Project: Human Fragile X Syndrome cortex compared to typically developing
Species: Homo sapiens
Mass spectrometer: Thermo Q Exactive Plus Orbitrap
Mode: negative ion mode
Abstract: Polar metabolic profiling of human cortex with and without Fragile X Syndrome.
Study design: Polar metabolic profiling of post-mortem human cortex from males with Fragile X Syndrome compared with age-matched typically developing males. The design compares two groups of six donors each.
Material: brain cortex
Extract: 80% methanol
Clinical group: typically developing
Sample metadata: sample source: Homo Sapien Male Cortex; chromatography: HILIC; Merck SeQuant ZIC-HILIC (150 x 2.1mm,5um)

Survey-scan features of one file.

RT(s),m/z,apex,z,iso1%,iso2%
305,104.042,2.0e5,-,-,-
305,343.095,1.8e5,1,18,-
305,244.130,1.2e5,1,16,-
305,135.021,1.1e5,-,-,-
305,135.045,9.6e4,-,-,-
305,301.152,7.1e4,-,-,-
305,235.075,4.7e4,-,-,-
305,220.146,4.5e4,-,-,-
305,526.122,3.8e4,-,-,-
305,253.131,1.2e5,-,-,-
306,121.028,2.9e5,-,-,-
306,135.014,1.2e5,-,-,-
306,146.071,5.7e4,-,-,-
306,155.107,4.6e4,-,-,-
306,204.106,4.3e4,-,-,-
306,162.022,4.3e4,-,-,-
306,97.149,4.3e4,-,-,-
306,236.067,3.9e4,-,-,-
308,121.039,2.1e5,-,-,-
308,135.012,8.2e4,-,-,-
308,95.979,8.0e4,-,-,-
308,186.114,5.4e4,-,-,-
308,199.037,5.4e4,-,-,-
308,629.438,3.7e4,-,-,-
309,135.046,1.9e5,-,-,-
309,89.028,1.7e5,-,-,-
309,134.979,1.5e5,-,-,-
309,135.039,1.3e5,-,-,-
309,135.017,9.9e4,-,-,-
309,452.076,6.2e4,-,-,-
309,304.151,5.8e4,-,-,-
309,140.071,5.4e4,-,-,-
309,96.968,5.0e4,-,-,-
309,154.061,4.6e4,-,-,-
309,190.064,3.8e4,-,-,-
310,91.029,3.9e5,-,-,-
310,130.040,3.6e5,-,-,-
310,148.051,3.3e5,-,-,-
310,105.044,3.0e5,-,-,-
310,82.028,2.9e5,-,-,-
